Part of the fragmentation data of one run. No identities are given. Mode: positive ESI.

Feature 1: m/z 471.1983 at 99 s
m/z | 117.0935 | 149.0581 | 169.0191 | 225.1209 | 237.0185 | 261.1099 | 282.9605 | 296.0718 | 314.0755 | 337.1038 | 337.1620 | 338.1111 | 415.2907 | 469.1541
Abundance | 13 | 10 | 10 | 11 | 10 | 20 | 11 | 12 | 10 | 100 | 13 | 11 | 11 | 10

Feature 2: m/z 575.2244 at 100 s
m/z | 261.1103 | 262.1059 | 266.9791 | 273.0293 | 277.8004 | 333.0602 | 337.1047 | 338.1521 | 365.1314 | 365.1665 | 385.4670 | 395.9716 | 434.0753 | 555.1332
Abundance | 44 | 28 | 35 | 31 | 28 | 30 | 100 | 29 | 49 | 31 | 31 | 29 | 31 | 31

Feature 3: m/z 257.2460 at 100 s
m/z | 85.1014 | 129.0220 | 139.1082 | 149.0654 | 157.0888 | 163.0773 | 195.0491 | 206.0942 | 215.1102 | 232.9346 | 235.0758 | 239.1231 | 239.1514 | 252.9556
Abundance | 49 | 41 | 44 | 48 | 44 | 95 | 51 | 65 | 43 | 57 | 41 | 41 | 100 | 52

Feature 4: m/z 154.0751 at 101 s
m/z | 97.9892 | 99.0271 | 105.0360 | 106.9882 | 109.0961 | 114.0436 | 122.9766 | 126.0984 | 132.0453 | 134.0267 | 135.0760 | 137.0985 | 139.0375 | 146.0273
Abundance | 43 | 51 | 100 | 53 | 41 | 62 | 41 | 43 | 97 | 54 | 41 | 68 | 44 | 47

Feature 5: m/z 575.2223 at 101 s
m/z | 157.0865 | 172.0908 | 233.0764 | 261.1104 | 263.0210 | 313.2025 | 337.1031 | 338.1115 | 345.1604 | 362.1223 | 365.1403 | 366.1408 | 458.0162 | 517.0875
Abundance | 22 | 20 | 26 | 31 | 22 | 19 | 82 | 50 | 24 | 19 | 100 | 20 | 19 | 23

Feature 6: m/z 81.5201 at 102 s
m/z | 79.0168
Abundance | 100

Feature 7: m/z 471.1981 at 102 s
m/z | 82.0264 | 157.0825 | 205.0966 | 233.1321 | 259.0891 | 261.1104 | 262.1207 | 310.0613 | 335.0737 | 337.1064 | 338.1071 | 338.1816 | 338.9681 | 396.8546
Abundance | 13 | 27 | 15 | 20 | 19 | 18 | 14 | 15 | 14 | 100 | 22 | 14 | 14 | 14

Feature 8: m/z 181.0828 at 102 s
m/z | 97.9701 | 112.9887 | 113.9653 | 117.9795 | 131.9769 | 139.0821 | 139.9825 | 141.9581 | 146.0202 | 156.9943 | 157.0591 | 167.0450 | 169.0631 | 171.0882
Abundance | 100 | 46 | 42 | 44 | 52 | 49 | 43 | 58 | 40 | 40 | 44 | 60 | 43 | 43

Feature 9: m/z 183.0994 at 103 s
m/z | 74.9542 | 99.9971 | 125.0567 | 141.9595 | 143.0421 | 159.9696 | 160.0709 | 160.9739 | 161.0509 | 161.9656 | 162.0744 | 165.0749 | 172.0726 | 183.0994
Abundance | 11 | 10 | 10 | 36 | 9 | 37 | 10 | 17 | 11 | 10 | 12 | 10 | 11 | 100

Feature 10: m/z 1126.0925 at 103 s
m/z | 188.0688 | 205.0993 | 206.0966 | 553.3786 | 582.9094 | 594.2929 | 643.8906 | 658.5481 | 753.4297 | 764.6863 | 810.9658 | 855.3457 | 922.0208 | 974.4753
Abundance | 63 | 100 | 23 | 22 | 19 | 26 | 26 | 21 | 31 | 23 | 24 | 22 | 47 | 24

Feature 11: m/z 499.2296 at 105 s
m/z | 261.1043 | 280.1018 | 292.9297 | 313.0688 | 328.1117 | 335.7838 | 337.1038 | 338.1083 | 344.0163 | 365.1353 | 366.1338 | 411.1163 | 431.9698 | 444.0280
Abundance | 16 | 11 | 10 | 10 | 10 | 12 | 100 | 22 | 11 | 50 | 11 | 11 | 12 | 9

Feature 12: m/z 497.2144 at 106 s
m/z | 114.0967 | 177.1005 | 183.0984 | 249.0374 | 263.0758 | 290.0749 | 337.1052 | 338.1065 | 347.6729 | 351.0658 | 357.0739 | 360.1009 | 365.1349 | 416.0530
Abundance | 8 | 8 | 9 | 8 | 10 | 10 | 100 | 21 | 9 | 8 | 9 | 8 | 52 | 9

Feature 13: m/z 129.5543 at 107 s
m/z | 84.9585 | 90.9277 | 91.0283 | 91.0643 | 97.0292 | 97.9990 | 100.9896 | 109.0388 | 116.0075 | 118.0428 | 119.0184 | 119.0487 | 126.0471 | 127.0513
Abundance | 54 | 42 | 70 | 32 | 63 | 13 | 58 | 92 | 63 | 100 | 67 | 70 | 60 | 62

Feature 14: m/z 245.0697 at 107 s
m/z | 139.0446 | 141.0209 | 167.0887 | 180.0923 | 181.0541 | 191.0630 | 198.0400 | 199.0597 | 200.0680 | 200.1327 | 204.9328 | 206.0658 | 217.0751 | 245.0677
Abundance | 55 | 55 | 55 | 86 | 50 | 55 | 55 | 88 | 54 | 63 | 51 | 51 | 98 | 100

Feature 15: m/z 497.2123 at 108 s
m/z | 183.0957 | 248.0437 | 261.1123 | 269.0917 | 309.1097 | 325.2870 | 337.1030 | 338.1084 | 355.1155 | 359.2563 | 365.1323 | 393.0259 | 417.0797 | 495.3087
Abundance | 11 | 7 | 7 | 7 | 7 | 8 | 100 | 16 | 7 | 7 | 23 | 7 | 7 | 8

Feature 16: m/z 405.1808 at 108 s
m/z | 105.0350 | 181.0556 | 199.0629 | 205.1036 | 207.1145 | 217.0706 | 218.8737 | 229.1120 | 235.0637 | 245.0710 | 263.0816 | 264.0796 | 360.6633 | 387.0316
Abundance | 23 | 57 | 39 | 25 | 23 | 39 | 24 | 31 | 24 | 100 | 36 | 25 | 25 | 23

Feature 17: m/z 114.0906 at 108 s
m/z | 95.9278 | 97.0640 | 114.0897
Abundance | 3 | 15 | 100

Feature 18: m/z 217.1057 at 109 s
m/z | 105.0343 | 107.0808 | 120.0814 | 157.0877 | 160.9847 | 165.1029 | 172.0934 | 173.1174 | 179.0054 | 180.9151 | 195.0432 | 204.0558 | 210.0952 | 217.1039
Abundance | 35 | 22 | 23 | 23 | 22 | 28 | 29 | 24 | 30 | 28 | 23 | 25 | 22 | 100

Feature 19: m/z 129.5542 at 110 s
m/z | 87.9551 | 96.0329 | 97.9873 | 100.0375 | 103.1368 | 105.0394 | 109.0401 | 111.9787 | 113.0204 | 117.0420 | 118.0011 | 118.0443 | 127.0513
Abundance | 36 | 40 | 8 | 38 | 8 | 27 | 42 | 27 | 30 | 9 | 31 | 100 | 53

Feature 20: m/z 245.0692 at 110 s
m/z | 111.0130 | 114.0479 | 160.9903 | 172.1039 | 181.0274 | 181.0491 | 199.0645 | 217.0764 | 221.0469 | 222.0471 | 223.0971 | 227.0762 | 235.0831 | 245.0652
Abundance | 47 | 47 | 50 | 49 | 50 | 62 | 95 | 73 | 46 | 50 | 55 | 46 | 100 | 66

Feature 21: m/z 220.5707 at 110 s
m/z | 82.0210 | 105.0360 | 105.0484 | 143.0278 | 147.0575 | 160.9373 | 173.0127 | 179.0000 | 179.1251 | 197.0109 | 197.0452 | 199.0486 | 206.0458 | 209.0677
Abundance | 51 | 100 | 55 | 52 | 56 | 43 | 42 | 45 | 48 | 43 | 48 | 42 | 44 | 57

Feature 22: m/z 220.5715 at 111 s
m/z | 105.0335 | 143.1086 | 156.1385 | 157.9773 | 160.9913 | 163.0325 | 163.0706 | 169.0528 | 175.0033 | 182.9962 | 191.0627 | 196.9361 | 209.0648 | 215.0293
Abundance | 100 | 42 | 57 | 65 | 67 | 43 | 40 | 71 | 41 | 77 | 57 | 49 | 73 | 55

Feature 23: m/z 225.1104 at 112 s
m/z | 83.0488 | 107.8847 | 141.9567 | 142.9612 | 149.0995 | 151.0431 | 160.9877 | 167.0759 | 174.9902 | 180.0203 | 181.0113 | 183.0984 | 207.1060 | 225.1074
Abundance | 26 | 35 | 50 | 25 | 28 | 28 | 33 | 24 | 26 | 24 | 25 | 23 | 25 | 100

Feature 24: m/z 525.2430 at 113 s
m/z | 181.0707 | 183.0957 | 222.0679 | 234.9967 | 247.0803 | 321.1872 | 329.1714 | 337.1018 | 353.1140 | 365.1356 | 366.1336 | 446.0454 | 486.0998 | 508.5736
Abundance | 18 | 17 | 17 | 15 | 16 | 14 | 15 | 27 | 21 | 100 | 19 | 16 | 19 | 14

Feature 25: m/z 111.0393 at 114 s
m/z | 74.9301 | 79.0981 | 84.9640 | 87.0039 | 88.0236 | 88.0931 | 97.0280 | 99.0141 | 99.0648 | 101.0116 | 101.0276 | 105.0170 | 108.0231 | 109.0318
Abundance | 7 | 37 | 29 | 29 | 100 | 5 | 60 | 33 | 5 | 28 | 29 | 25 | 26 | 30

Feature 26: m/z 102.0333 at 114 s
m/z | 79.0173 | 84.9592 | 87.9998 | 88.0229 | 88.1230 | 91.0245 | 92.1299 | 97.0298 | 97.9676
Abundance | 100 | 13 | 15 | 90 | 6 | 12 | 4 | 42 | 9

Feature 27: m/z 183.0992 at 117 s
m/z | 97.9697 | 105.0319 | 113.9651 | 125.9823 | 134.0452 | 140.0499 | 141.9595 | 143.0279 | 159.9691 | 160.0155 | 165.0877 | 180.0211 | 181.0675 | 183.0995
Abundance | 8 | 4 | 5 | 4 | 4 | 3 | 18 | 4 | 16 | 4 | 5 | 4 | 3 | 100

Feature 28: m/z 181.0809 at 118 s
m/z | 95.0497 | 97.9680 | 122.0569 | 124.0489 | 130.9603 | 139.0499 | 139.0591 | 141.9612 | 143.9958 | 157.9912 | 159.9879 | 174.8904 | 179.0374 | 181.0780
Abundance | 9 | 9 | 13 | 23 | 12 | 9 | 11 | 19 | 11 | 9 | 8 | 10 | 10 | 100

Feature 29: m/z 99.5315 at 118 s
m/z | 79.0168 | 82.0131 | 88.0241 | 97.0295
Abundance | 57 | 55 | 100 | 51

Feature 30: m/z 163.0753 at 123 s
m/z | 84.9585 | 105.0333 | 112.0334 | 115.9990 | 118.9403 | 121.0463 | 121.9706 | 136.9985 | 139.9803 | 143.9972 | 145.0297 | 153.0583 | 160.0734 | 163.0724
Abundance | 18 | 65 | 16 | 17 | 21 | 22 | 29 | 16 | 45 | 16 | 21 | 26 | 18 | 100

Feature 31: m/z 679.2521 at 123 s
m/z | 215.0608 | 302.0650 | 323.9081 | 328.2090 | 337.1056 | 338.1058 | 340.1442 | 347.0431 | 365.1331 | 366.1418 | 438.0198 | 524.0370 | 533.0966 | 560.5198
Abundance | 6 | 6 | 5 | 5 | 62 | 13 | 5 | 6 | 100 | 26 | 5 | 5 | 5 | 7

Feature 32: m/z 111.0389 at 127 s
m/z | 74.9370 | 88.0222 | 92.0078 | 97.0274 | 97.1212 | 97.9912 | 99.0215
Abundance | 26 | 100 | 11 | 42 | 35 | 38 | 48

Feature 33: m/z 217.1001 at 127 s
m/z | 95.9258 | 105.0334 | 141.0890 | 143.0777 | 144.0801 | 145.0818 | 159.0988 | 178.0729 | 185.9259 | 195.0536 | 199.0906 | 204.0614 | 210.0289 | 217.0995
Abundance | 7 | 18 | 8 | 7 | 100 | 13 | 7 | 7 | 7 | 11 | 7 | 8 | 8 | 81

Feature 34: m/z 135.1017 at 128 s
m/z | 89.0586 | 93.0655 | 102.0292 | 107.0664 | 109.0650 | 113.9630 | 115.9647 | 117.0837 | 119.0010 | 119.0574 | 124.0329 | 135.0988
Abundance | 26 | 25 | 25 | 21 | 25 | 23 | 13 | 18 | 33 | 26 | 36 | 100

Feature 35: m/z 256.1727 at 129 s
m/z | 97.1056 | 105.0319 | 131.1058 | 133.0847 | 163.0740 | 165.1029 | 190.0832 | 219.0620 | 219.2164 | 228.1050 | 233.0410 | 238.0881 | 239.1498 | 251.0620
Abundance | 45 | 100 | 44 | 52 | 68 | 46 | 68 | 54 | 61 | 55 | 49 | 76 | 85 | 54

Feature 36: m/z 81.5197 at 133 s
m/z | 77.2505 | 79.0160
Abundance | 9 | 100

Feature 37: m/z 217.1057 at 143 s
m/z | 108.0542 | 125.0247 | 125.0625 | 137.0893 | 156.0839 | 158.0910 | 177.9324 | 181.1202 | 183.0689 | 195.0514 | 199.0975 | 206.0716 | 206.1059 | 217.1035
Abundance | 28 | 27 | 43 | 31 | 30 | 28 | 34 | 29 | 32 | 33 | 30 | 32 | 28 | 100

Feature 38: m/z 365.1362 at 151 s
m/z | 139.0492 | 167.0706 | 195.0908 | 236.1194 | 244.0642 | 250.0768 | 256.1245 | 272.0732 | 304.9812 | 308.1735 | 335.0916 | 341.1714 | 348.1585 | 365.1353
Abundance | 29 | 10 | 9 | 7 | 7 | 7 | 7 | 7 | 6 | 7 | 7 | 6 | 6 | 100

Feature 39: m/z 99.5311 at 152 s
m/z | 79.0174 | 81.0658 | 87.0029 | 88.0222 | 97.0272
Abundance | 47 | 60 | 41 | 13 | 100

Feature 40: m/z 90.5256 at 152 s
m/z | 79.0170 | 81.5211 | 88.0235 | 88.5284 | 90.5281
Abundance | 100 | 30 | 54 | 35 | 51

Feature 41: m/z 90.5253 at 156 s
m/z | 76.5149 | 79.0192 | 79.0698 | 88.0220 | 90.5234
Abundance | 35 | 87 | 19 | 72 | 100

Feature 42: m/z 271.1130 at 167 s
m/z | 95.0825 | 117.0549 | 153.0542 | 157.0939 | 195.0354 | 213.0479 | 217.0363 | 222.0531 | 231.0558 | 242.0867 | 247.0269 | 250.0833 | 254.1525 | 271.1167
Abundance | 16 | 13 | 13 | 11 | 14 | 26 | 12 | 11 | 30 | 14 | 20 | 12 | 11 | 100

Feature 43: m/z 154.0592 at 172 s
m/z | 93.0302 | 95.0865 | 113.9673 | 127.0329 | 132.0455 | 134.9906 | 135.0802 | 141.0529 | 143.0183 | 146.0323 | 149.8774 | 151.0334 | 152.0368 | 154.0591
Abundance | 15 | 13 | 15 | 21 | 14 | 19 | 14 | 12 | 15 | 13 | 12 | 20 | 14 | 100

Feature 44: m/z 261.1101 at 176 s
m/z | 125.0936 | 144.1070 | 145.0537 | 196.0837 | 203.1538 | 207.1376 | 209.1563 | 225.1494 | 243.0282 | 243.0654 | 243.1243 | 244.8013 | 245.1187 | 251.1095
Abundance | 45 | 40 | 42 | 46 | 48 | 60 | 44 | 100 | 57 | 43 | 78 | 64 | 58 | 45

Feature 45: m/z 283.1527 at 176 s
m/z | 96.0798 | 109.0625 | 112.0854 | 132.1301 | 135.1178 | 143.1111 | 169.0400 | 187.1154 | 210.1012 | 238.1619 | 247.1320 | 265.1414 | 267.1682 | 283.1504
Abundance | 31 | 52 | 64 | 36 | 40 | 33 | 33 | 35 | 31 | 35 | 47 | 61 | 64 | 100

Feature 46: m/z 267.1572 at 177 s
m/z | 111.0486 | 131.0876 | 147.0792 | 158.9935 | 163.9858 | 172.0947 | 173.1001 | 186.1128 | 216.0795 | 219.0998 | 227.1032 | 249.1150 | 255.0185 | 267.1557
Abundance | 13 | 13 | 19 | 13 | 13 | 23 | 23 | 14 | 19 | 20 | 14 | 27 | 13 | 100

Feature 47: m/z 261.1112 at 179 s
m/z | 175.0664 | 183.1091 | 186.0588 | 186.1122 | 189.1168 | 200.0287 | 207.1368 | 219.0423 | 225.0345 | 242.0991 | 243.1179 | 245.1337 | 251.0872 | 261.1146
Abundance | 35 | 26 | 27 | 31 | 28 | 28 | 48 | 27 | 30 | 27 | 42 | 69 | 26 | 100

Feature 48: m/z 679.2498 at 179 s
m/z | 132.8646 | 163.0807 | 181.0482 | 183.0661 | 194.8382 | 207.1031 | 284.9004 | 315.1018 | 337.1042 | 337.8343 | 365.1342 | 366.1393 | 367.1765 | 367.2057
Abundance | 9 | 14 | 15 | 9 | 9 | 13 | 10 | 9 | 78 | 11 | 100 | 26 | 10 | 17

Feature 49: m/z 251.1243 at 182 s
m/z | 117.0893 | 119.0846 | 129.9315 | 147.1154 | 164.0189 | 173.0545 | 183.1602 | 209.1136 | 230.0941 | 233.0876 | 234.1157 | 235.0941 | 242.0681 | 251.1248
Abundance | 50 | 24 | 20 | 25 | 20 | 22 | 23 | 21 | 33 | 24 | 24 | 21 | 20 | 100

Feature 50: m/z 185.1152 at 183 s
m/z | 107.0808 | 116.0033 | 120.0901 | 121.1032 | 125.0980 | 143.9984 | 145.1039 | 152.0466 | 154.0784 | 158.0098 | 163.1112 | 166.0726 | 167.1082 | 185.1181
Abundance | 25 | 38 | 25 | 27 | 29 | 69 | 39 | 31 | 29 | 26 | 26 | 29 | 62 | 100

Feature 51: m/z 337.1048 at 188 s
m/z | 102.0714 | 120.0814 | 161.0912 | 197.0397 | 199.0542 | 205.0947 | 205.1279 | 216.0620 | 265.1114 | 287.0893 | 297.1046 | 315.1513 | 335.1501 | 337.1046
Abundance | 6 | 12 | 8 | 6 | 6 | 6 | 5 | 7 | 6 | 7 | 6 | 6 | 7 | 100

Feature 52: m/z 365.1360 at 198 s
m/z | 88.0372 | 167.0715 | 198.1158 | 223.9802 | 235.9958 | 254.7236 | 262.0580 | 271.1184 | 321.1554 | 343.0400 | 363.1408 | 363.1752 | 363.2149 | 365.1359
Abundance | 4 | 6 | 5 | 4 | 4 | 4 | 4 | 4 | 4 | 4 | 5 | 7 | 5 | 100

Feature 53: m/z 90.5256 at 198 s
m/z | 79.0170 | 88.0220 | 89.0250
Abundance | 26 | 100 | 36

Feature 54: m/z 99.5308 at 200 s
m/z | 79.0151 | 87.0068 | 87.8974 | 88.0223 | 88.0353 | 97.0267 | 97.9932
Abundance | 62 | 52 | 51 | 68 | 13 | 100 | 48

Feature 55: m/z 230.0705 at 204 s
m/z | 105.0332 | 106.0346 | 149.0608 | 150.0640 | 160.9943 | 163.0316 | 172.0953 | 179.0039 | 180.0711 | 195.1401 | 197.0104 | 207.0861 | 211.0694 | 230.0708
Abundance | 45 | 22 | 24 | 45 | 20 | 18 | 25 | 19 | 19 | 25 | 16 | 15 | 22 | 100

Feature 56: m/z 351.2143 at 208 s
m/z | 88.0297 | 190.0941 | 225.0912 | 247.1334 | 247.1740 | 268.0946 | 276.1725 | 301.0912 | 304.1879 | 313.0652 | 333.2028 | 349.1663 | 349.1996 | 351.2131
Abundance | 19 | 15 | 15 | 19 | 14 | 14 | 14 | 15 | 14 | 14 | 20 | 15 | 35 | 100

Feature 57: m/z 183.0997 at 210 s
m/z | 97.9684 | 113.9630 | 123.0385 | 123.0804 | 125.0625 | 144.0068 | 151.0089 | 151.0505 | 159.9692 | 160.0572 | 170.0703 | 173.0625 | 173.0808 | 183.1000
Abundance | 57 | 72 | 77 | 65 | 77 | 64 | 54 | 60 | 91 | 91 | 62 | 56 | 54 | 100

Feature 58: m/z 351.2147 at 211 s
m/z | 161.0434 | 166.0624 | 174.0789 | 211.0630 | 223.1271 | 229.0702 | 249.0539 | 253.0983 | 264.1187 | 266.0804 | 278.8755 | 293.1342 | 333.2055 | 351.2158
Abundance | 8 | 10 | 10 | 14 | 8 | 15 | 8 | 9 | 9 | 8 | 8 | 10 | 14 | 100

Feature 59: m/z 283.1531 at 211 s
m/z | 105.0355 | 112.0756 | 137.0964 | 137.1336 | 192.0786 | 195.1300 | 221.0678 | 223.0884 | 229.0792 | 247.1385 | 264.8947 | 265.1083 | 265.1391 | 277.0822
Abundance | 50 | 41 | 67 | 40 | 52 | 44 | 43 | 72 | 46 | 45 | 46 | 47 | 100 | 44

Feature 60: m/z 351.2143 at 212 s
m/z | 99.0431 | 149.0947 | 213.1176 | 217.0599 | 251.1220 | 257.1248 | 267.0508 | 278.0228 | 292.0933 | 293.0591 | 309.2113 | 322.2072 | 349.1884 | 351.2132
Abundance | 15 | 14 | 14 | 19 | 17 | 17 | 14 | 15 | 16 | 15 | 13 | 15 | 15 | 100

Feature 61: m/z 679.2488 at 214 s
m/z | 137.0544 | 179.0054 | 196.0641 | 323.1497 | 328.1081 | 335.1769 | 337.1046 | 338.1069 | 365.1353 | 366.1392 | 371.1483 | 397.1240 | 578.1524 | 594.8066
Abundance | 11 | 8 | 9 | 8 | 7 | 10 | 42 | 8 | 100 | 35 | 7 | 7 | 8 | 7

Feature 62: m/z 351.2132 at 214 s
m/z | 108.0789 | 159.1189 | 167.0348 | 171.0570 | 215.0404 | 235.1016 | 236.0952 | 289.1851 | 307.1275 | 320.0907 | 323.0667 | 333.1258 | 349.1891 | 351.2136
Abundance | 10 | 10 | 13 | 10 | 10 | 10 | 12 | 15 | 10 | 10 | 10 | 10 | 12 | 100

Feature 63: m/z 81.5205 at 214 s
m/z | 79.0180
Abundance | 100

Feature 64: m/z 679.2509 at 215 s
m/z | 105.0721 | 199.0290 | 337.1033 | 338.1071 | 339.1194 | 351.2145 | 363.1736 | 365.1348 | 365.1895 | 366.1407 | 366.1965 | 451.2760 | 585.6584 | 677.3531
Abundance | 9 | 7 | 45 | 28 | 9 | 11 | 10 | 100 | 12 | 25 | 8 | 7 | 7 | 6

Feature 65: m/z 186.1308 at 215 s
m/z | 75.0241 | 84.9614 | 97.0684 | 127.0938 | 143.9940 | 145.1040 | 146.1131 | 157.0716 | 163.1139 | 164.1112 | 166.0854 | 174.0736 | 176.0808 | 186.1329
Abundance | 25 | 22 | 24 | 22 | 42 | 24 | 31 | 24 | 100 | 27 | 24 | 24 | 29 | 54

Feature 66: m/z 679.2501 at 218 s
m/z | 151.0421 | 269.1211 | 299.1315 | 313.0926 | 322.2142 | 337.1011 | 338.1027 | 365.1362 | 365.1942 | 366.1386 | 367.1366 | 367.2022 | 543.5122 | 614.9617
Abundance | 6 | 6 | 6 | 6 | 6 | 44 | 26 | 100 | 9 | 21 | 9 | 6 | 6 | 6

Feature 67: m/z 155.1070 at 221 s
m/z | 94.0714 | 95.0525 | 95.0873 | 97.9972 | 109.0997 | 111.0822 | 113.0586 | 113.9625 | 119.0829 | 123.0099 | 128.0214 | 137.0930 | 138.1015 | 155.1047
Abundance | 38 | 41 | 62 | 37 | 33 | 31 | 31 | 31 | 31 | 42 | 42 | 74 | 46 | 100

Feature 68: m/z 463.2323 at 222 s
m/z | 107.0489 | 131.0468 | 173.0620 | 173.0965 | 187.1100 | 189.1339 | 191.1099 | 197.0621 | 281.1606 | 283.1699 | 284.1683 | 307.1683 | 319.1717 | 349.1772
Abundance | 75 | 44 | 100 | 34 | 35 | 38 | 31 | 38 | 31 | 88 | 63 | 99 | 32 | 63

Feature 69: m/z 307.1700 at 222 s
m/z | 95.0519 | 107.0503 | 141.0942 | 144.0546 | 145.1088 | 153.0978 | 177.1166 | 199.1048 | 202.8762 | 249.1506 | 287.1131 | 298.1765 | 305.1345 | 307.1669
Abundance | 46 | 89 | 49 | 47 | 53 | 50 | 48 | 50 | 46 | 58 | 53 | 60 | 57 | 100

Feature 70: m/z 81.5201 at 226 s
m/z | 79.0168
Abundance | 100

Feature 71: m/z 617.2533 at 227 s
m/z | 337.1076 | 337.1733 | 345.2343 | 365.1307 | 381.0691 | 414.1534 | 415.2385 | 418.2622 | 432.2137 | 487.3632 | 491.1760 | 597.8265 | 615.2156 | 617.2560
Abundance | 42 | 34 | 36 | 40 | 38 | 33 | 60 | 37 | 39 | 47 | 36 | 40 | 38 | 100

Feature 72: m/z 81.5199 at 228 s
m/z | 79.0165
Abundance | 100

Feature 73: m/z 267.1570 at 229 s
m/z | 82.9111 | 99.0390 | 136.1109 | 172.0932 | 186.1118 | 188.0275 | 190.0613 | 203.1451 | 224.0723 | 231.0995 | 246.1405 | 249.1495 | 251.0300 | 267.1572
Abundance | 26 | 22 | 25 | 21 | 22 | 28 | 23 | 22 | 30 | 25 | 25 | 46 | 25 | 100

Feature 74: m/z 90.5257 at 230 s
m/z | 76.5131 | 79.0172 | 87.5063 | 88.0210 | 88.5247 | 90.5246
Abundance | 45 | 65 | 59 | 100 | 58 | 75

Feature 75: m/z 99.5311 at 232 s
m/z | 79.0168 | 88.0229 | 97.0282 | 97.9932
Abundance | 41 | 100 | 52 | 39

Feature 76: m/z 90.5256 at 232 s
m/z | 77.9986 | 79.0180 | 87.0012 | 87.9925 | 88.0200 | 88.0447
Abundance | 75 | 100 | 73 | 43 | 72 | 20

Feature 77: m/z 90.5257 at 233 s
m/z | 79.0178 | 79.5195 | 87.0012 | 88.0224 | 88.5229 | 90.5252
Abundance | 48 | 30 | 45 | 45 | 67 | 100

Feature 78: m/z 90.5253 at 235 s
m/z | 76.5132 | 79.0175 | 80.0167 | 80.5208 | 88.0239 | 88.5248
Abundance | 46 | 98 | 46 | 22 | 100 | 38

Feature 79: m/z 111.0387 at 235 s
m/z | 78.0003 | 79.0946 | 87.0029 | 88.0227 | 88.0558 | 92.8911 | 97.0273 | 99.0114 | 100.0070 | 100.0345 | 101.9590 | 109.0339 | 111.0403
Abundance | 46 | 22 | 100 | 91 | 60 | 19 | 74 | 49 | 19 | 44 | 12 | 73 | 50

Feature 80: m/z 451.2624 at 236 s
m/z | 145.1087 | 166.0931 | 167.1119 | 172.8036 | 181.0568 | 188.1011 | 209.0821 | 308.1318 | 337.1041 | 352.6994 | 354.1347 | 448.2400 | 449.2442 | 451.2637
Abundance | 28 | 28 | 28 | 33 | 28 | 30 | 28 | 30 | 54 | 34 | 29 | 30 | 89 | 100

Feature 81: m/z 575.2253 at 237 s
m/z | 155.1042 | 201.0761 | 209.1597 | 225.0823 | 243.1583 | 282.1212 | 335.1850 | 337.1078 | 338.1042 | 365.1334 | 366.1355 | 383.1678 | 415.2587 | 455.0638
Abundance | 33 | 19 | 20 | 19 | 19 | 20 | 28 | 74 | 25 | 100 | 22 | 23 | 21 | 19

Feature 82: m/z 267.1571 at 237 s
m/z | 99.0787 | 159.1139 | 167.0708 | 176.1045 | 181.1023 | 200.0484 | 203.1083 | 215.1833 | 223.1893 | 227.0943 | 228.0931 | 233.1139 | 257.0929 | 267.1590
Abundance | 17 | 17 | 18 | 21 | 18 | 19 | 17 | 23 | 18 | 21 | 19 | 18 | 20 | 100

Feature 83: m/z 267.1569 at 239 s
m/z | 110.0986 | 111.0570 | 131.0886 | 159.1164 | 186.1131 | 206.1543 | 209.1176 | 231.1389 | 232.1798 | 233.1897 | 234.0650 | 249.0248 | 263.0855 | 267.1556
Abundance | 24 | 22 | 21 | 22 | 21 | 23 | 22 | 21 | 22 | 22 | 20 | 24 | 23 | 100

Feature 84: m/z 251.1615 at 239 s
m/z | 105.0313 | 127.1163 | 171.0777 | 181.0621 | 197.0117 | 199.0345 | 204.0132 | 209.0303 | 211.0646 | 230.9968 | 231.1328 | 233.1518 | 238.0359 | 251.1617
Abundance | 21 | 26 | 28 | 22 | 26 | 25 | 20 | 21 | 26 | 19 | 28 | 24 | 21 | 100

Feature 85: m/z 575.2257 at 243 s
m/z | 149.0678 | 217.1650 | 245.0498 | 261.1089 | 261.1668 | 262.1144 | 335.1819 | 337.1051 | 337.1999 | 338.1086 | 365.1338 | 366.1398 | 553.0833 | 572.6960
Abundance | 5 | 5 | 5 | 33 | 5 | 16 | 5 | 100 | 5 | 12 | 21 | 6 | 6 | 6

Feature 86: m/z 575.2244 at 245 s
m/z | 165.0211 | 227.0786 | 259.1019 | 261.1087 | 326.1796 | 337.1045 | 338.1030 | 339.1096 | 365.1388 | 366.1451 | 430.1947 | 509.2238 | 511.0874 | 568.9626
Abundance | 10 | 10 | 10 | 43 | 10 | 100 | 19 | 14 | 39 | 10 | 10 | 11 | 11 | 10

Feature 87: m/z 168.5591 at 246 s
m/z | 105.0335 | 106.0389 | 107.0438 | 109.1004 | 112.9664 | 115.0081 | 125.9891 | 133.0343 | 141.0540 | 149.9626 | 150.9650 | 151.0749 | 157.0489 | 166.0573
Abundance | 100 | 14 | 18 | 12 | 16 | 16 | 12 | 19 | 15 | 13 | 12 | 13 | 15 | 58

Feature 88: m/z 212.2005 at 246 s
m/z | 89.8843 | 93.0693 | 101.0616 | 102.9753 | 105.0367 | 111.0780 | 119.0466 | 149.0578 | 149.0870 | 175.1217 | 178.9948 | 195.1187 | 202.1009 | 212.2015
Abundance | 32 | 24 | 44 | 23 | 81 | 26 | 26 | 63 | 28 | 24 | 25 | 27 | 25 | 100

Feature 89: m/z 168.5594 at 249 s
m/z | 105.0332 | 106.0356 | 107.0849 | 112.9941 | 113.9651 | 115.0052 | 119.0270 | 130.9815 | 148.0464 | 151.0260 | 155.9795 | 157.0531 | 158.8707 | 166.0587
Abundance | 100 | 29 | 18 | 15 | 16 | 43 | 17 | 19 | 17 | 15 | 15 | 48 | 19 | 45

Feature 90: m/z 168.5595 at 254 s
m/z | 105.0339 | 106.0369 | 112.9915 | 115.0068 | 137.0963 | 147.0335 | 149.9566 | 152.1840 | 157.0193 | 157.0514 | 157.0843 | 158.0374 | 166.0569 | 166.0854
Abundance | 100 | 18 | 14 | 16 | 9 | 10 | 14 | 10 | 10 | 60 | 10 | 11 | 22 | 12

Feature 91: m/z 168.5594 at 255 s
m/z | 77.0393 | 104.9580 | 105.0335 | 106.0355 | 112.9870 | 127.0066 | 133.0195 | 143.0873 | 148.0470 | 150.0625 | 151.0677 | 157.0500 | 158.0499 | 166.0576
Abundance | 10 | 7 | 100 | 10 | 10 | 11 | 6 | 6 | 12 | 7 | 6 | 22 | 7 | 17

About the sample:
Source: Homo sapiens
Mass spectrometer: maXis (Bruker Daltonics maXis series)
Preparation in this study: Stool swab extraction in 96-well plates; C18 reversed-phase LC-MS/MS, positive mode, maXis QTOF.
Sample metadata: material: human stool
Project: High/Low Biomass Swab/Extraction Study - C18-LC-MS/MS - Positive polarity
